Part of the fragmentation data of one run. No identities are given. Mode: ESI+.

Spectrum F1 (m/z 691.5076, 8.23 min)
mz = np.array([269.134, 302.709, 339.284, 351.207, 389.250, 409.254, 505.348, 603.475, 671.492, 688.427, 688.503, 689.332, 689.485, 691.503])
intensity = np.array([47, 42, 70, 47, 52, 115, 69, 46, 57, 49, 86, 51, 747, 999])

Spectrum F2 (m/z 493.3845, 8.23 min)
mz = np.array([125.090, 156.018, 195.104, 207.171, 279.267, 313.228, 332.305, 442.012, 455.353, 474.400, 475.379, 491.316, 491.349, 493.390])
intensity = np.array([244, 229, 285, 211, 252, 240, 181, 178, 222, 185, 389, 229, 359, 999])

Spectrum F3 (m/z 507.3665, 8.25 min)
mz = np.array([93.054, 187.117, 195.094, 200.151, 207.038, 223.142, 229.152, 313.267, 351.135, 466.369, 491.402, 505.343, 505.438, 507.367])
intensity = np.array([23, 28, 39, 25, 24, 22, 31, 23, 25, 24, 29, 59, 30, 999])

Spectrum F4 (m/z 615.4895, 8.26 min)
mz = np.array([139.079, 189.163, 191.173, 251.225, 261.116, 317.209, 319.228, 321.249, 426.370, 597.467, 612.419, 613.341, 613.442, 615.495])
intensity = np.array([42, 53, 39, 43, 41, 62, 107, 39, 40, 72, 83, 49, 473, 999])

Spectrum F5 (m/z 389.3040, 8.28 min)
mz = np.array([91.016, 206.153, 237.162, 239.191, 359.296, 363.286, 371.237, 372.368, 373.311, 387.209, 387.253, 387.278, 387.378, 389.302])
intensity = np.array([50, 49, 35, 50, 32, 33, 38, 51, 33, 35, 78, 69, 46, 999])

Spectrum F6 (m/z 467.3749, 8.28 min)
mz = np.array([114.095, 127.063, 159.100, 180.097, 247.131, 255.199, 292.285, 300.239, 312.215, 353.286, 449.298, 451.362, 465.363, 467.377])
intensity = np.array([212, 295, 279, 244, 291, 240, 232, 295, 220, 260, 275, 326, 354, 999])

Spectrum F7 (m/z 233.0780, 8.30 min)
mz = np.array([174.100, 233.078])
intensity = np.array([119, 999])

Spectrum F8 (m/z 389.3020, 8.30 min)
mz = np.array([163.157, 211.164, 235.213, 238.223, 239.167, 273.200, 293.186, 294.936, 323.260, 385.811, 387.295, 387.331, 389.304])
intensity = np.array([78, 81, 74, 81, 146, 76, 26, 33, 109, 54, 427, 74, 999])

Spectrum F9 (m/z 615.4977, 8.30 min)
mz = np.array([193.163, 199.128, 220.179, 245.228, 261.108, 317.204, 319.215, 320.248, 321.243, 335.212, 443.373, 612.437, 613.292, 613.441])
intensity = np.array([54, 92, 62, 56, 58, 185, 128, 60, 88, 85, 70, 77, 108, 999])

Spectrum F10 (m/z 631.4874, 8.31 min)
mz = np.array([179.141, 249.113, 277.213, 278.223, 337.276, 351.228, 353.271, 613.424, 613.484, 614.471, 615.497, 628.481, 629.370, 629.465])
intensity = np.array([432, 289, 826, 364, 401, 414, 278, 456, 999, 559, 318, 265, 237, 342])

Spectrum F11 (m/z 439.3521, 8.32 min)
mz = np.array([95.089, 97.102, 125.138, 131.081, 175.134, 215.153, 217.185, 223.164, 259.168, 281.252, 395.278, 437.340, 437.375, 439.349])
intensity = np.array([103, 72, 86, 68, 68, 85, 83, 94, 82, 82, 70, 108, 108, 999])

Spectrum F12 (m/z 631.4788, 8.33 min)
mz = np.array([207.097, 247.117, 261.219, 277.214, 279.231, 335.216, 337.272, 339.284, 351.243, 613.482, 614.467, 629.387, 629.444, 629.484])
intensity = np.array([174, 160, 340, 395, 190, 172, 500, 268, 330, 999, 377, 295, 658, 530])

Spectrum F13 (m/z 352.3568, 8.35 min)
mz = np.array([89.115, 95.074, 97.062, 98.974, 105.061, 144.142, 156.138, 170.193, 198.176, 219.190, 227.224, 240.225, 312.329, 352.357])
intensity = np.array([61, 67, 91, 78, 77, 61, 81, 86, 61, 71, 81, 63, 150, 999])

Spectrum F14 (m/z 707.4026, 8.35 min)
mz = np.array([117.095, 175.126, 215.180, 238.208, 291.226, 337.106, 350.215, 365.137, 577.257, 703.488, 704.490, 705.389, 705.496, 707.393])
intensity = np.array([135, 194, 96, 99, 234, 251, 103, 540, 129, 117, 169, 130, 425, 999])

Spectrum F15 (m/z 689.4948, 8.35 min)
mz = np.array([117.094, 153.071, 247.234, 339.290, 353.230, 407.247, 434.284, 571.341, 575.344, 591.461, 686.450, 687.404, 687.473, 689.486])
intensity = np.array([57, 47, 48, 130, 55, 78, 57, 49, 52, 48, 81, 106, 297, 999])

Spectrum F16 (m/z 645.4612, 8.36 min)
mz = np.array([119.087, 170.097, 206.121, 291.197, 293.208, 351.229, 351.255, 375.237, 394.331, 628.408, 629.446, 643.390, 643.458, 645.462])
intensity = np.array([152, 166, 148, 228, 233, 202, 170, 257, 148, 164, 148, 415, 999, 969])

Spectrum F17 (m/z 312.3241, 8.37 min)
mz = np.array([97.104, 105.032, 125.092, 135.121, 159.116, 163.148, 170.136, 173.118, 183.070, 223.129, 293.292, 294.283, 295.230, 312.325])
intensity = np.array([46, 35, 48, 19, 54, 65, 26, 30, 42, 48, 20, 23, 20, 999])

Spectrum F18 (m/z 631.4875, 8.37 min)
mz = np.array([99.085, 121.103, 179.146, 243.212, 277.215, 279.235, 337.269, 351.252, 353.255, 613.388, 613.483, 614.481, 629.402, 631.493])
intensity = np.array([207, 209, 478, 224, 607, 323, 582, 390, 203, 207, 999, 418, 215, 465])

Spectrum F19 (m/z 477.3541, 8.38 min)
mz = np.array([125.133, 210.194, 231.167, 233.224, 250.090, 317.241, 323.163, 333.198, 458.249, 458.389, 475.321, 475.371, 475.421, 477.352])
intensity = np.array([49, 41, 37, 61, 43, 56, 49, 39, 40, 38, 52, 61, 41, 999])

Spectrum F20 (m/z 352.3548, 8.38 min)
mz = np.array([114.092, 139.119, 170.161, 239.236, 267.205, 349.249, 350.203, 350.327, 352.359])
intensity = np.array([112, 155, 102, 198, 125, 91, 206, 131, 999])

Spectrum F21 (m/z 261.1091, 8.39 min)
mz = np.array([260.227, 261.114, 261.224])
intensity = np.array([88, 999, 159])

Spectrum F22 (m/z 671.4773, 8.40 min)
mz = np.array([117.086, 147.092, 211.027, 279.227, 317.219, 337.109, 338.345, 354.088, 650.491, 668.459, 668.512, 669.361, 669.482, 671.481])
intensity = np.array([80, 57, 52, 74, 88, 58, 55, 56, 72, 54, 56, 86, 302, 999])

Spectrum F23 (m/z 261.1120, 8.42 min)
mz = np.array([199.176, 261.108])
intensity = np.array([54, 999])

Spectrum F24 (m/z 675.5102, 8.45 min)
mz = np.array([149.137, 215.139, 277.219, 320.230, 323.238, 337.104, 340.294, 365.130, 377.227, 671.480, 672.489, 672.505, 673.491, 675.518])
intensity = np.array([39, 61, 51, 76, 40, 92, 37, 124, 48, 38, 177, 179, 447, 999])

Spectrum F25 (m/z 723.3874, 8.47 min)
mz = np.array([169.158, 227.134, 296.259, 321.143, 401.227, 504.344, 555.214, 612.278, 668.227, 720.464, 720.574, 721.416, 721.488, 723.389])
intensity = np.array([51, 56, 47, 46, 54, 56, 66, 44, 47, 89, 59, 99, 147, 999])

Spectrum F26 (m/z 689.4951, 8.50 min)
mz = np.array([199.086, 221.120, 311.228, 393.266, 395.288, 560.378, 573.377, 629.495, 686.500, 687.388, 687.449, 687.487, 687.569, 689.488])
intensity = np.array([75, 96, 63, 107, 87, 84, 63, 64, 127, 142, 589, 914, 72, 999])

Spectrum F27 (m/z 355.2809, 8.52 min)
mz = np.array([97.090, 112.054, 112.122, 115.084, 145.104, 197.132, 227.139, 339.290, 353.038, 353.372, 355.284])
intensity = np.array([142, 127, 113, 119, 105, 55, 101, 69, 127, 81, 999])

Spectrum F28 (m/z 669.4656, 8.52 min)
mz = np.array([175.116, 193.114, 213.118, 275.198, 319.238, 340.282, 351.249, 375.245, 493.420, 666.451, 666.502, 667.417, 667.501, 669.471])
intensity = np.array([66, 54, 62, 68, 68, 57, 93, 68, 82, 75, 99, 119, 178, 999])

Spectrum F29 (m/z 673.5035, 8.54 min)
mz = np.array([147.121, 161.136, 184.069, 304.196, 319.226, 321.243, 339.300, 340.291, 375.213, 635.525, 670.469, 671.395, 671.485, 673.498])
intensity = np.array([25, 26, 27, 25, 80, 33, 25, 30, 34, 31, 65, 67, 225, 999])

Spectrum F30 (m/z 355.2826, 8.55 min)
mz = np.array([111.114, 118.109, 149.134, 175.101, 242.837, 276.228, 303.257, 319.214, 331.264, 339.261, 353.372, 355.281])
intensity = np.array([79, 90, 49, 45, 68, 53, 44, 52, 95, 93, 55, 999])

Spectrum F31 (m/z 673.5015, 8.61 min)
mz = np.array([319.205, 319.232, 333.206, 353.258, 375.244, 389.221, 392.241, 417.234, 670.410, 670.463, 670.510, 671.372, 671.481, 673.502])
intensity = np.array([42, 45, 23, 17, 20, 19, 16, 15, 32, 28, 24, 40, 328, 999])

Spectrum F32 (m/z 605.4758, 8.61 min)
mz = np.array([195.150, 237.161, 272.201, 275.199, 277.209, 291.182, 311.256, 313.266, 349.250, 491.367, 573.467, 587.455, 603.417, 603.456])
intensity = np.array([305, 402, 289, 785, 355, 293, 328, 999, 285, 351, 390, 461, 687, 464])

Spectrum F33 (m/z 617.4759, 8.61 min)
mz = np.array([123.114, 219.209, 289.176, 319.218, 334.214, 335.219, 339.286, 352.247, 363.196, 601.444, 615.328, 615.360, 615.466, 617.467])
intensity = np.array([65, 57, 60, 112, 49, 147, 55, 87, 50, 53, 90, 120, 758, 999])

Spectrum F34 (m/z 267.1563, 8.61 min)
mz = np.array([249.502, 250.723, 267.153])
intensity = np.array([38, 72, 999])

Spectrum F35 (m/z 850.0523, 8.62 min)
mz = np.array([167.080, 171.097, 279.227, 397.275, 425.344, 533.367, 533.383, 675.963, 808.004, 809.010, 846.620, 847.614, 848.535, 850.041])
intensity = np.array([214, 184, 189, 182, 227, 182, 241, 159, 999, 202, 189, 505, 205, 459])

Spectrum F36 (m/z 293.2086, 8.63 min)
mz = np.array([95.054, 123.115, 147.119, 151.109, 173.131, 175.114, 177.125, 180.138, 224.127, 262.137, 275.137, 275.201, 277.211, 291.228])
intensity = np.array([485, 188, 653, 366, 564, 603, 920, 435, 425, 603, 425, 999, 732, 583])

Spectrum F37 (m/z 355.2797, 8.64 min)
mz = np.array([163.114, 185.142, 279.236, 349.301, 353.234, 353.281, 355.277])
intensity = np.array([41, 91, 81, 59, 190, 64, 999])

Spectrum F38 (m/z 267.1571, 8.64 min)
mz = np.array([249.123, 249.146, 251.190, 252.256, 265.231, 267.154])
intensity = np.array([61, 86, 59, 42, 77, 999])

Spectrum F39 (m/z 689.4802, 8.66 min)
mz = np.array([167.092, 222.143, 235.125, 249.143, 331.186, 351.201, 354.958, 358.064, 393.247, 411.358, 686.480, 686.538, 687.483, 689.489])
intensity = np.array([64, 59, 65, 60, 67, 89, 59, 59, 65, 66, 145, 113, 359, 999])

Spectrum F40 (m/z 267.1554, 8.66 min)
mz = np.array([231.152, 233.215, 235.178, 248.235, 249.139, 264.927, 265.251, 267.153])
intensity = np.array([94, 85, 53, 87, 67, 69, 70, 999])

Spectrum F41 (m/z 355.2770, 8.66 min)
mz = np.array([111.117, 121.060, 126.136, 179.174, 222.047, 293.216, 295.305, 312.315, 313.315, 319.221, 330.345, 353.270, 353.302, 355.282])
intensity = np.array([92, 104, 49, 75, 157, 54, 82, 95, 44, 92, 31, 73, 78, 999])

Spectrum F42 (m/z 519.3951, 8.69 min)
mz = np.array([109.106, 165.084, 224.199, 234.115, 237.196, 238.200, 254.141, 319.224, 321.211, 375.302, 420.248, 503.425, 517.369, 519.400])
intensity = np.array([52, 41, 44, 38, 92, 49, 46, 118, 45, 56, 39, 40, 50, 999])

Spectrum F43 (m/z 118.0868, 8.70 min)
mz = np.array([118.087])
intensity = np.array([999])

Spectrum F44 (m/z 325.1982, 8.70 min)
mz = np.array([179.109, 205.159, 217.088, 306.199, 323.180])
intensity = np.array([999, 746, 578, 529, 265])

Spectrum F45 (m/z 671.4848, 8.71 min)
mz = np.array([251.242, 279.232, 319.218, 320.230, 337.273, 339.277, 340.276, 375.236, 376.259, 390.244, 392.242, 668.504, 669.449, 671.483])
intensity = np.array([21, 24, 115, 21, 55, 19, 22, 46, 38, 25, 32, 36, 73, 999])

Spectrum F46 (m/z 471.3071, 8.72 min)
mz = np.array([97.103, 133.102, 173.136, 181.157, 185.122, 227.117, 372.366, 427.357, 455.381, 468.280, 468.345, 469.335, 469.374, 471.310])
intensity = np.array([70, 83, 116, 73, 95, 70, 77, 110, 74, 73, 65, 68, 101, 999])

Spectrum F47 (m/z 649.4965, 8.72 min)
mz = np.array([251.241, 277.219, 337.104, 338.106, 349.224, 353.274, 629.479, 631.496, 632.470, 632.498, 633.504, 646.473, 647.490, 649.503])
intensity = np.array([146, 173, 941, 114, 119, 336, 121, 580, 193, 184, 140, 185, 889, 999])

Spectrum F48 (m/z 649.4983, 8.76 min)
mz = np.array([121.107, 337.056, 337.105, 339.284, 353.261, 365.232, 613.473, 629.481, 631.485, 632.495, 633.461, 646.470, 647.478, 649.498])
intensity = np.array([121, 216, 913, 229, 137, 123, 152, 166, 378, 145, 176, 268, 777, 999])

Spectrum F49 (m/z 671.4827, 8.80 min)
mz = np.array([125.970, 197.116, 238.137, 331.178, 335.223, 355.277, 411.362, 417.213, 485.322, 628.436, 668.568, 669.402, 669.470, 671.486])
intensity = np.array([47, 56, 48, 85, 52, 46, 63, 47, 48, 51, 47, 140, 417, 999])

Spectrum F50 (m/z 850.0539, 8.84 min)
mz = np.array([195.091, 283.246, 355.281, 505.380, 510.403, 675.999, 686.612, 807.902, 808.006, 809.005, 846.539, 846.588, 847.590, 847.671])
intensity = np.array([128, 122, 149, 175, 144, 226, 136, 187, 999, 263, 136, 259, 408, 130])

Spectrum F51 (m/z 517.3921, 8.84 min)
mz = np.array([109.106, 149.079, 195.140, 231.094, 233.112, 235.128, 237.192, 239.111, 261.144, 306.160, 502.417, 515.453, 515.476, 517.390])
intensity = np.array([122, 99, 164, 164, 936, 318, 108, 97, 92, 120, 94, 104, 125, 999])

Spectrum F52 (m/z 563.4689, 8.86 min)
mz = np.array([133.088, 149.133, 225.132, 261.222, 285.244, 286.258, 317.217, 335.267, 347.357, 545.348, 546.379, 546.458, 561.367, 561.413])
intensity = np.array([245, 264, 249, 702, 999, 639, 293, 535, 301, 368, 267, 453, 390, 665])

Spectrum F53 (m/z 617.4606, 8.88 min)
mz = np.array([165.063, 259.210, 277.221, 317.203, 321.242, 333.199, 334.172, 339.263, 600.535, 601.490, 614.437, 614.529, 615.459, 617.456])
intensity = np.array([62, 64, 118, 63, 66, 173, 72, 76, 60, 59, 112, 66, 556, 999])

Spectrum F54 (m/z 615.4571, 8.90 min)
mz = np.array([159.119, 317.252, 319.201, 331.140, 332.198, 333.157, 333.202, 337.103, 338.261, 339.282, 596.461, 613.394, 613.442, 615.454])
intensity = np.array([24, 24, 27, 26, 33, 44, 143, 38, 26, 30, 27, 57, 169, 999])

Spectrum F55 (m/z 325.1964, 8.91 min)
mz = np.array([95.086, 109.102, 211.062, 265.263, 266.098, 306.213, 323.142, 323.195])
intensity = np.array([999, 366, 355, 710, 688, 455, 544, 500])

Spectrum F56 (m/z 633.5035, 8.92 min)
mz = np.array([339.291, 340.301, 351.249, 352.258, 353.278, 493.399, 615.508, 616.469, 616.506, 617.530, 630.449, 630.489, 631.468, 633.510])
intensity = np.array([348, 175, 348, 206, 405, 167, 421, 176, 529, 266, 164, 198, 507, 999])

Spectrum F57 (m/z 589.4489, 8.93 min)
mz = np.array([209.169, 231.190, 262.151, 306.180, 308.217, 309.204, 316.200, 317.165, 333.220, 372.298, 415.309, 586.450, 587.420, 589.441])
intensity = np.array([190, 162, 193, 234, 265, 239, 195, 216, 241, 170, 187, 218, 226, 999])

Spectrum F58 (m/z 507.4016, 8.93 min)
mz = np.array([91.056, 95.085, 236.231, 241.169, 249.188, 256.182, 285.137, 469.343, 472.451, 490.391, 491.432, 505.318, 505.389, 507.404])
intensity = np.array([114, 129, 91, 86, 111, 88, 83, 91, 84, 99, 83, 96, 180, 999])

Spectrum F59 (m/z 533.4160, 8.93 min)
mz = np.array([83.088, 93.069, 107.075, 122.108, 123.110, 163.143, 176.118, 195.133, 424.344, 432.314, 441.389, 515.395, 531.291, 531.370])
intensity = np.array([169, 374, 172, 180, 307, 274, 183, 329, 221, 177, 268, 280, 260, 999])

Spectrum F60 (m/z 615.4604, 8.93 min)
mz = np.array([190.174, 196.098, 224.156, 259.207, 315.111, 331.181, 333.164, 333.201, 334.187, 341.290, 355.304, 411.373, 613.421, 613.456])
intensity = np.array([373, 306, 342, 351, 463, 320, 716, 679, 360, 333, 306, 351, 693, 999])

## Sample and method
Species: Homo sapiens
Mass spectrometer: maXis
Study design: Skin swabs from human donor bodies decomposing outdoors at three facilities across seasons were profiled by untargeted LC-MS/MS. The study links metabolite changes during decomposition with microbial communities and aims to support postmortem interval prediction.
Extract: 80% methanol
Method: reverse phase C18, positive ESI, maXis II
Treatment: decomposition of donor body outdoors
Clinical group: deceased
Material: skin swab
Title: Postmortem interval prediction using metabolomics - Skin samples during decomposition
